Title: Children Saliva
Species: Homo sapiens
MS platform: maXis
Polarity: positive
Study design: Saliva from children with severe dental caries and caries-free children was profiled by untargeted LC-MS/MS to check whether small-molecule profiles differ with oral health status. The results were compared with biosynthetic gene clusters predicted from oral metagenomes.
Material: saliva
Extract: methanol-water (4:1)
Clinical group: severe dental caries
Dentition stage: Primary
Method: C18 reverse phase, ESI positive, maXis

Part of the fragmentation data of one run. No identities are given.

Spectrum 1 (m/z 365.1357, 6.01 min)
365.1355 100
99.1220 31
307.2586 28
154.9756 28
254.0191 25
237.1051 25
314.1141 25
177.0309 25
218.0356 25
178.9639 22

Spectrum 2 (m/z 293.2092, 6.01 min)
227.9557 100
204.1116 93
96.9416 78
147.0812 74
291.1925 73
105.9817 70
251.0996 67
275.1926 67
141.1600 63
250.2100 52

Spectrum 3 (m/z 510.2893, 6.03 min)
177.0875 100
283.1511 81
207.0982 56
359.2026 37
253.1405 28
329.1853 15
360.2043 9
178.0930 7
284.1461 7
223.1292 7

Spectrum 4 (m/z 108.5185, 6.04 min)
98.0173 100
87.0058 68
99.0154 59
90.9038 44
99.9579 37

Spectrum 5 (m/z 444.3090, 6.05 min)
399.2503 100
299.1606 21
271.0800 10
341.9856 10
421.2502 10
429.9361 9
319.2296 9
234.8965 9
401.2793 9
117.0530 9

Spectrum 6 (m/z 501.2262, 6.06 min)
501.2246 100
333.0378 69
499.1848 14
441.9094 9
371.0930 8
416.1476 8
291.2271 8
178.9135 7
378.8666 7
256.9701 6

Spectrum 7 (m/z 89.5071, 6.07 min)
87.0046 100
78.4989 19
82.9955 13
77.9967 12
86.5067 12
87.5063 11
77.2758 4

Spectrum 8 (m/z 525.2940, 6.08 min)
283.1507 100
177.0860 69
207.0955 43
253.1386 36
360.2045 31
521.2509 21
359.1997 20
357.9265 16
330.2285 15
313.1801 15

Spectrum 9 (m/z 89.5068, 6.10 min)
87.0027 100
78.0015 53
81.9355 21
84.0856 5

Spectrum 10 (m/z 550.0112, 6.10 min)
526.9899 100
538.4952 32
527.4935 26
116.9613 25
411.9268 20
291.2317 16
544.1523 16
527.9850 15
210.9258 15
496.4890 15

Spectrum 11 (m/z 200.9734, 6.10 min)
115.9780 100
158.9582 92
182.9589 82
159.9705 71
200.9707 69
135.9435 59
176.9411 48
156.9831 46
159.9398 41
160.9433 40

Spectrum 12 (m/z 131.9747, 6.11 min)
113.9633 100
90.9019 62
88.0135 41
110.0207 30
113.9804 25
124.9618 19
125.9632 18
121.9674 16

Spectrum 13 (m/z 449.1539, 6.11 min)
426.1381 100
424.1363 45
446.1612 44
376.3235 39
447.4288 39
186.0119 37
225.0350 35
149.9419 33
444.1617 33
190.9258 31

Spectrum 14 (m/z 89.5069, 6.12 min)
87.0040 100
77.9982 45
86.0052 29
82.9980 16

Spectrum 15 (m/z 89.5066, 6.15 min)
87.0033 100
88.0063 21
83.9944 5
78.5158 4
87.1316 3

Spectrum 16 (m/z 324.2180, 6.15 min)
149.0240 100
303.1716 50
283.1368 45
205.0806 44
322.2515 43
239.0405 40
270.0309 36
282.8951 35
305.2050 35
241.9308 35

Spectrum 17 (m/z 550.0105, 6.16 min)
526.9987 100
537.0005 24
509.0048 21
538.4961 18
492.9444 16
504.8771 15
471.1219 15
115.9614 14
98.9790 14
454.6524 14

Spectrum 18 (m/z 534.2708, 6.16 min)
534.2634 100
366.0797 58
187.0235 36
261.0562 16
532.2304 14
301.1434 14
368.0602 13
473.3004 13
388.0809 13
240.0083 12

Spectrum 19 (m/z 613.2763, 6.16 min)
335.1245 100
301.1369 51
337.2248 41
337.1180 22
607.0029 21
313.1522 21
376.9241 19
336.1236 18
105.0681 18
583.6688 18

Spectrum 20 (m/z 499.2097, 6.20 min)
499.2067 100
331.0231 35
332.0233 32
473.2924 23
145.0069 16
496.3049 15
474.2962 15
482.8595 15
177.1146 14
127.0000 11

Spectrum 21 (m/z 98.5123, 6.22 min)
87.0031 100
96.0088 95
77.0052 47
90.9445 30
90.0040 29

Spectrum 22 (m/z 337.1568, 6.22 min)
314.1393 100
273.1122 45
291.1238 41
296.1266 31
255.1028 24
315.1448 23
271.0967 22
337.1572 22
253.0907 20
309.1341 12

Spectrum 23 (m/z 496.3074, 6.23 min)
273.1094 100
473.2851 92
314.1420 77
291.1255 66
296.1348 59
255.1020 52
316.1769 45
496.3127 44
455.2818 41
474.2935 40

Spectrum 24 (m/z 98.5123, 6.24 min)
87.0031 100
82.9972 35
77.9964 9

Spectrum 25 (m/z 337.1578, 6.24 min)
314.1385 100
291.1232 90
255.1058 36
273.1135 30
296.1284 30
315.1415 21
316.1403 13
332.1497 12
179.0510 12
269.0793 11

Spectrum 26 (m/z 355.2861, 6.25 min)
299.2596 100
331.3078 79
331.1953 69
291.2820 60
220.0072 57
109.0961 55
111.0666 55
281.2521 53
245.2234 52
111.1198 51

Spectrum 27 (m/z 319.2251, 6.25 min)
272.8477 100
171.1175 73
258.9118 70
280.9146 64
316.0255 63
317.2387 59
300.0882 57
192.8413 56
316.9056 51
191.9624 50

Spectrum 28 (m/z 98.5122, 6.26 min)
87.0028 100
96.0089 33
77.9923 9
74.9326 8
81.9368 6

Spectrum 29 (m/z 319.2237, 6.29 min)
319.2207 100
99.0781 13
218.0675 11
226.8746 10
130.0086 9
162.8313 9
277.8493 9
295.7971 9
259.8741 8
279.2310 8

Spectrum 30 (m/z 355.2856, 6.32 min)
269.8858 100
159.0132 93
205.8999 83
312.9535 75
314.2961 71
295.2301 67
353.2654 65
332.3071 63
337.0938 63
167.0751 63

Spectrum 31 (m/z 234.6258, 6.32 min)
141.0949 100
217.1560 88
118.0456 85
179.1851 84
192.9338 82
214.1070 76
194.9760 70
164.0319 61
164.9818 60
96.0878 56

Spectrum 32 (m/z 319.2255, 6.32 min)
319.2237 100
265.2510 17
129.0649 13
303.2227 12
140.1094 11
247.2391 11
272.8510 11
276.8820 11
259.0927 10
203.1792 10

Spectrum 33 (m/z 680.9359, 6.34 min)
680.9376 100
283.1493 73
407.2136 68
204.0773 64
655.3661 63
155.0977 52
359.1972 52
570.7305 51
511.3450 47
133.0881 45

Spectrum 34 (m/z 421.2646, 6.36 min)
419.2716 100
113.0627 74
97.0624 63
120.9954 62
392.4604 58
156.0921 50
256.0011 43
272.1320 38
187.0306 38
208.9294 37

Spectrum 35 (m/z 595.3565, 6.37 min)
595.3511 100
147.0767 60
560.3251 55
593.3809 53
199.9626 53
367.2798 52
210.1157 51
274.8974 50
584.3582 48
235.1626 47

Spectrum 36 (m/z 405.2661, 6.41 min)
387.2566 100
405.2679 30
183.0478 26
97.0674 22
114.1359 15
139.0205 14
184.0517 13
309.0116 13
104.9989 13
176.1419 12

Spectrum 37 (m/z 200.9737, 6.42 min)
177.9797 100
176.9624 87
159.9474 70
178.0079 53
183.0907 48
187.0052 46
103.0765 43
183.1428 42
178.9749 40
192.9711 38

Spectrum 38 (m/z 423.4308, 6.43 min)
423.4343 100
350.3444 15
406.4068 15
123.1138 14
335.1866 9
421.2969 9
133.0869 9
377.2210 8
206.9911 8
407.4210 8

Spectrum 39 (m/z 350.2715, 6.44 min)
305.2168 100
241.2095 28
241.2293 27
169.1925 25
263.0385 15
165.1257 15
172.0407 15
119.0197 12
121.0135 11
113.1260 10

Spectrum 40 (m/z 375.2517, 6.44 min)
375.2494 100
373.2053 17
207.0992 14
302.0957 12
335.2400 12
220.8787 11
373.2551 11
317.1315 10
177.0940 9
244.1646 9

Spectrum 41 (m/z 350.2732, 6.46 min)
305.2140 100
165.0173 45
328.1559 29
306.2165 28
115.9574 20
182.9514 19
202.0190 19
93.0032 17
113.9570 15
167.0401 15

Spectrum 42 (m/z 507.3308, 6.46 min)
262.8925 100
344.0084 89
348.1639 86
469.1099 83
361.2388 79
105.0003 77
469.3657 77
260.1033 76
411.6960 74
383.1744 73

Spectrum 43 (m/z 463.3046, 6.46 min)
463.3008 100
157.1273 22
454.8085 21
420.1442 17
238.9755 17
389.2239 17
252.1369 16
131.9399 16
392.2135 16
339.2114 15

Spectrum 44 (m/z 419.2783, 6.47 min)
419.2744 100
417.2498 17
177.0922 13
99.0901 12
109.1008 11
365.0366 11
259.1319 11
283.1626 11
295.0765 10
341.2677 10

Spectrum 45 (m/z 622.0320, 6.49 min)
622.0314 100
321.2407 19
319.2238 16
477.9854 11
540.0182 11
351.9564 11
311.9504 8
227.9228 7
132.9575 7
313.1794 6

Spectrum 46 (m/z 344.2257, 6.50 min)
241.2150 100
158.0267 81
344.2280 60
242.2199 54
85.1018 50
325.0587 47
169.1921 43
214.8635 39
298.9203 36
133.9722 35

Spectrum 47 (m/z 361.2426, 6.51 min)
273.1470 100
103.0207 38
214.9082 31
314.1566 26
115.9591 25
197.1850 23
321.0799 22
307.1820 22
307.2264 20
114.9835 20

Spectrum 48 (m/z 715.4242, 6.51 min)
369.2068 100
428.2506 18
435.3273 18
694.6232 17
170.0293 16
272.2215 16
272.0585 15
212.9811 14
350.9128 14
95.0816 13

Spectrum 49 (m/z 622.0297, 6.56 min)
622.0278 100
413.9735 13
540.0174 9
321.2468 7
186.9592 6
413.8126 6
351.9586 6
184.0724 5
245.9442 5
352.9553 5

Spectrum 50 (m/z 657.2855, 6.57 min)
454.2418 100
286.0543 42
455.2435 33
268.0429 13
287.0553 10
456.2483 8
655.2704 8
269.0462 4
487.0840 3
184.0731 3

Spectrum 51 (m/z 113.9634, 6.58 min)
113.9643 100
100.9440 16
86.9920 14
90.9460 10

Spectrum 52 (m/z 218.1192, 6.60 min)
113.9637 100
123.1161 27
125.1280 23
218.1159 19
141.9635 17
199.1711 16
95.0842 16
160.0865 16
135.9296 15
178.0279 15

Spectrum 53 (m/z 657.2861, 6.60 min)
454.2419 100
655.2664 68
286.0537 51
469.0666 28
572.2883 21
399.2178 20
256.0428 19
268.0398 17
487.0936 16
456.2376 14

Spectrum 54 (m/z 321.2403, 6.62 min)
321.2416 100
133.0347 9
173.9759 7
242.2243 6
85.0971 5
292.8151 5
273.8450 5
151.0392 5
288.0607 5
319.2256 4

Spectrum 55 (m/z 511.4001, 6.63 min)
267.1909 100
268.1993 60
175.1260 32
396.4762 26
495.3916 26
429.3170 25
299.1721 21
302.2733 20
505.2454 20
475.3120 20

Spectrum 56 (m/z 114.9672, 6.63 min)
90.9445 100
92.9489 94

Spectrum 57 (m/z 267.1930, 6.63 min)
267.1968 100
97.0016 21
97.1041 14
248.1427 13
96.0883 13
245.9691 12
249.2591 11
213.9297 10
199.2054 9
251.1971 9

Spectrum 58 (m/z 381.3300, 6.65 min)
381.3300 100
327.0336 18
363.3160 15
365.2408 13
301.0429 11
197.0440 10
340.1159 7
322.8671 6
341.2092 6
111.0374 5

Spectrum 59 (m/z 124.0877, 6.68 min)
124.0848 100
113.9657 13
115.9618 12
113.9419 5

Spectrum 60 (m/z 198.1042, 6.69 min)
185.9852 100
113.9632 57
131.9741 52
143.9733 22
155.9669 20
112.9680 18
85.0989 17
155.9454 15
185.9535 13
157.9988 13

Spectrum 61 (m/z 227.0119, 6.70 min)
185.9859 100
113.9654 69
203.9913 45
114.9651 16
111.9700 15
148.9784 14
135.9448 14
200.9720 13
143.9598 13
131.9719 12

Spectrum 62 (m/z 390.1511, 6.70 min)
180.9333 100
349.1183 49
198.9457 37
182.9325 26
390.1545 25
162.9231 24
351.1218 19
367.1359 14
331.2689 13
350.1235 12

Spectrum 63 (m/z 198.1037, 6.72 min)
113.9653 100
185.9871 61
131.9734 32
191.0231 29
138.0894 21
144.9576 21
174.9823 20
153.9553 19
154.9622 19
180.9882 18

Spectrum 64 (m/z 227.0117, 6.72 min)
185.9852 100
186.9567 61
113.9652 57
203.9957 32
114.9643 25
181.9616 21
128.9503 20
129.9474 19
95.0831 19
143.9611 19

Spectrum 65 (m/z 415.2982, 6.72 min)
264.2682 100
374.8045 99
413.2354 97
97.0647 96
120.9949 89
372.1862 88
165.0256 87
119.9597 84
180.9410 78
184.0768 74

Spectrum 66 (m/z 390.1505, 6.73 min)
349.1204 100
180.9334 66
162.9264 42
367.1627 38
351.1226 37
283.1508 29
356.2868 25
207.0990 24
198.9427 22
359.2244 21

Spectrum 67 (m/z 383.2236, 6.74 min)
383.2200 100
381.3261 95
363.3240 29
381.2709 22
203.7972 20
151.1456 18
223.0689 18
153.0363 17
365.2636 17
339.2127 16

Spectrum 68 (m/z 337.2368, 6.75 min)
337.2356 100
321.2103 71
135.0103 31
153.0195 27
207.1698 26
153.1637 22
109.1058 19
331.1703 18
185.0492 18
277.2857 17

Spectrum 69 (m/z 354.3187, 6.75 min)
331.3033 100
288.1702 51
354.3200 45
113.0786 44
85.0452 38
121.1012 37
95.0144 36
296.0273 35
204.1837 34
235.8379 32

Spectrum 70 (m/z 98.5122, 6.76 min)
87.0055 100
97.0092 58

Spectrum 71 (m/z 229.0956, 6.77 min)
175.9486 100
111.9840 58
186.9539 36
216.9765 31
171.0262 29
194.9574 27
224.9561 25
171.9430 24
152.9263 24
161.8998 22

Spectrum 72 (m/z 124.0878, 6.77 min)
124.0897 100
82.9356 16

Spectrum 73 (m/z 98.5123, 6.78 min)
77.9980 100
77.0050 40
87.0033 40
85.9798 17

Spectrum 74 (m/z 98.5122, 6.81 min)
77.9983 100
87.0022 90
88.0040 75
90.0079 45
87.8903 7

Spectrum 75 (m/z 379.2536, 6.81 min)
175.0421 100
103.0215 33
193.0511 28
361.2396 23
333.1804 16
176.0449 14
377.2455 13
177.0383 11
313.1381 8
356.1883 7

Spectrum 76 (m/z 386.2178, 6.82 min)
386.2161 100
366.2170 35
315.1752 28
330.1932 27
179.1435 27
223.1755 24
131.0572 23
241.8589 20
211.0581 20
157.9983 19

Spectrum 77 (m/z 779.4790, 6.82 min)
401.2321 100
402.2405 26
399.2176 17
403.2318 9
507.2859 8
404.2704 6
329.1837 6
278.9966 6
505.0493 5
344.8403 5

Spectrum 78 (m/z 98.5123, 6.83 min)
87.0030 100
83.0830 37
96.9894 34

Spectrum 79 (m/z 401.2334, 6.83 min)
401.2345 100
399.2167 57
184.0693 18
399.3065 16
113.9650 10
155.1461 9
345.2257 8
338.1764 8
330.2049 8
323.2270 6

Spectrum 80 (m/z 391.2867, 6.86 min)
120.9971 100
291.1962 93
391.2863 88
139.0046 76
119.0184 73
180.9324 63
373.2727 63
191.0358 58
389.3033 52
377.2330 49

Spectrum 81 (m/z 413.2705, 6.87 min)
386.2348 100
413.2669 96
244.0576 31
227.0483 28
173.0660 20
245.0719 17
226.0560 16
202.0589 16
387.2382 15
184.0841 14

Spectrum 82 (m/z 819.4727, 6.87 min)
184.0721 100
443.2466 62
817.6824 33
816.6942 32
399.2125 29
444.2460 21
815.6892 17
185.0782 17
331.1537 12
320.9668 11

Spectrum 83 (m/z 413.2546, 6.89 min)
386.2381 100
227.0506 30
387.2416 27
202.0553 22
220.0625 20
200.0362 19
245.0589 18
241.1232 17
173.0671 14
184.0396 12

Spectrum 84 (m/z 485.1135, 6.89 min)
485.1107 100
184.0712 9
483.2766 7
244.9340 5
359.2258 5
245.0862 5
297.3217 5
283.0486 4
340.1040 4
145.1222 4

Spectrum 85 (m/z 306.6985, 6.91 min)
234.9865 100
241.1282 53
85.1026 52
305.1616 50
108.9985 42
128.0804 42
291.2368 41
289.2466 38
137.0125 35
215.0194 35

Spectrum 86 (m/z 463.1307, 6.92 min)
299.0628 100
223.0593 79
297.0874 68
167.0508 65
461.3284 61
281.0549 55
224.0640 53
207.0294 39
460.2969 39
266.9969 38

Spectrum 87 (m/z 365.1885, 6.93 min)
301.1450 100
319.1582 76
283.1375 73
342.1711 64
324.1622 39
365.1898 36
177.0174 32
299.1293 29
343.1752 25
281.1258 25

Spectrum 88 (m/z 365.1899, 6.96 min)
319.1530 100
283.1375 76
342.1732 75
301.1436 62
320.1618 48
346.2802 42
307.2576 42
235.1987 39
299.1450 32
151.0992 32

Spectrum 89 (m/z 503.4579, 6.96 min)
503.4554 100
430.3643 17
431.3735 11
123.1153 6
209.0942 6
401.2499 5
353.9941 4
95.0859 4
254.2523 4
314.1765 4

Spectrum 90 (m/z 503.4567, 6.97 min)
503.4555 100
123.1155 11
124.1160 8
343.2870 6
430.3729 6
120.9900 5
319.3050 5
109.1015 5
494.4669 5
439.0602 5

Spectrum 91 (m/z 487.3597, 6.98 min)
487.3597 100
163.0783 11
485.2628 8
393.2990 6
101.0697 6
171.0723 6
399.7599 6
216.0443 6
210.9339 5
277.1354 5

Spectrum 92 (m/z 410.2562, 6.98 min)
184.0733 100
135.0088 82
408.1967 46
268.2649 41
329.1765 40
264.2676 38
307.1869 37
225.0079 33
377.6923 33
225.0553 32

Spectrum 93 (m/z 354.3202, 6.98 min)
354.3225 100
331.2996 68
113.0756 29
352.3193 28
145.1071 22
114.0709 21
308.8515 20
99.0638 19
149.1413 19
209.1498 19

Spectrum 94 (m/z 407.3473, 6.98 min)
264.2676 100
184.0697 89
405.2910 42
169.0900 33
405.3289 30
223.0630 27
384.2703 24
323.3470 24
377.3120 22
245.1744 20

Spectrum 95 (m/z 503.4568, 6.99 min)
503.4575 100
430.3651 12
501.4441 9
501.2936 8
223.1376 5
81.0718 5
403.3766 4
431.3269 4
436.9804 4
422.9447 4

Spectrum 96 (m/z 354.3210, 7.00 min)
331.3015 100
354.3208 42
332.3091 31
117.0736 27
177.1014 26
100.0596 22
336.3015 20
295.2853 18
95.0735 17
185.1258 16

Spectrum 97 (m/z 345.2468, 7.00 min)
120.9956 100
87.0244 24
102.9863 24
95.0482 19
305.2537 18
209.9444 18
85.0094 17
121.0300 16
181.0345 16
261.8786 16

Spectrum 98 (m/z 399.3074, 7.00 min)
399.3059 100
264.2690 37
184.0776 28
123.1068 22
374.1725 17
382.7688 16
346.2213 16
210.0014 16
321.2153 15
163.1457 15

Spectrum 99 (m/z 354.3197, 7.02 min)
354.3185 100
331.3040 84
332.3108 40
101.0432 35
125.1255 30
314.2040 30
195.1009 27
243.0716 27
243.2052 26
274.8959 25

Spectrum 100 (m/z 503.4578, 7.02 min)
503.4592 100
430.3631 24
123.1153 16
431.3681 14
258.2101 9
225.9450 8
110.0588 8
257.2032 8
113.1366 8
427.9666 7

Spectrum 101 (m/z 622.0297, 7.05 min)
622.0263 100
369.2419 24
313.1843 12
393.9717 9
540.0004 7
314.1798 6
307.9541 5
271.9586 5
475.9875 5
270.9883 4

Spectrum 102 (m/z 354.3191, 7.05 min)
354.3183 100
331.3010 79
162.8843 32
113.0771 29
225.1851 28
278.2509 27
332.3110 27
101.0455 23
154.0958 23
191.1442 20

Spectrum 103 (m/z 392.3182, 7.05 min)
347.2671 100
105.0003 63
207.0974 45
264.2709 41
177.0864 37
348.2661 35
291.1985 32
123.0107 30
211.9942 27
205.0449 25

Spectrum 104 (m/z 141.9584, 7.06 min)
97.9693 100
141.9570 45
128.9613 37
88.9307 37
113.9603 33
115.9836 29
113.9760 19
104.9729 9
98.9600 5

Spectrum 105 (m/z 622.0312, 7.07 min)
622.0344 100
369.2383 16
343.1953 9
248.9181 8
475.9843 7
301.1460 6
318.7664 6
615.7302 5
227.9193 5
246.9193 5

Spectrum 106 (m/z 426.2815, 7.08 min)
426.2781 100
346.1601 14
187.0722 13
167.0576 8
258.0899 8
339.1696 7
95.0761 7
132.9891 7
362.2692 7
291.1336 6

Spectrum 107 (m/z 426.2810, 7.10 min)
426.2792 100
346.1557 26
338.1352 24
184.0794 23
162.9400 21
114.0877 21
195.0958 20
389.3103 20
155.1064 20
96.0854 18

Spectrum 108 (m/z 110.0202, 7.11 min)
110.0181 100
97.0098 47
99.9462 39
87.0022 35

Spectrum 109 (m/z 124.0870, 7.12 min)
124.0852 100
114.9618 10
113.9656 2

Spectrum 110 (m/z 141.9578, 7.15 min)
97.9699 100
97.0978 26
115.9680 24
123.1182 20
141.9561 5

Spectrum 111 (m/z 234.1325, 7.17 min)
187.9992 100
164.9834 17
109.1037 13
188.9993 11
186.0070 11
206.0088 8
115.9671 8
189.9993 8
129.9771 8
146.9698 7

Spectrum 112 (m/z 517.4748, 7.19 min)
517.4719 100
515.4521 41
444.3823 13
123.1148 11
442.3677 11
313.2653 10
443.3808 10
515.2715 10
431.1568 8
140.0051 6

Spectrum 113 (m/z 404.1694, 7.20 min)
404.1679 100
389.1472 14
264.2729 11
375.1236 7
388.1410 7
184.0749 7
155.1435 5
321.2122 5
307.1939 5
299.2138 5

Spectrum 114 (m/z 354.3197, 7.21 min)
331.3006 100
354.3160 52
282.2820 26
313.2817 20
331.2436 17
315.2889 14
263.0075 13
296.3036 13
332.3155 13
141.9581 13

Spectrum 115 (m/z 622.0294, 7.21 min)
622.0280 100
341.2419 11
455.9897 10
477.9928 9
581.8450 7
282.2800 7
312.0250 7
457.9768 6
374.1592 6
620.4139 6

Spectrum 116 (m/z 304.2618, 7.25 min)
274.1680 100
165.0883 99
239.2384 85
107.0733 83
226.2133 74
201.0691 68
131.9266 63
282.1806 53
195.1103 49
174.9546 40

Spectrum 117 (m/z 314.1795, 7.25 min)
314.1791 100
145.9885 33
312.3603 18
151.1416 14
297.2445 13
102.0002 11
164.1499 10
149.0235 10
295.2705 10
293.0497 10

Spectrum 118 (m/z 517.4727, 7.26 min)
517.4702 100
444.3826 15
515.4546 15
123.1188 13
445.3815 7
442.3776 4
515.4080 3
376.3197 3
362.2392 2
168.1053 2
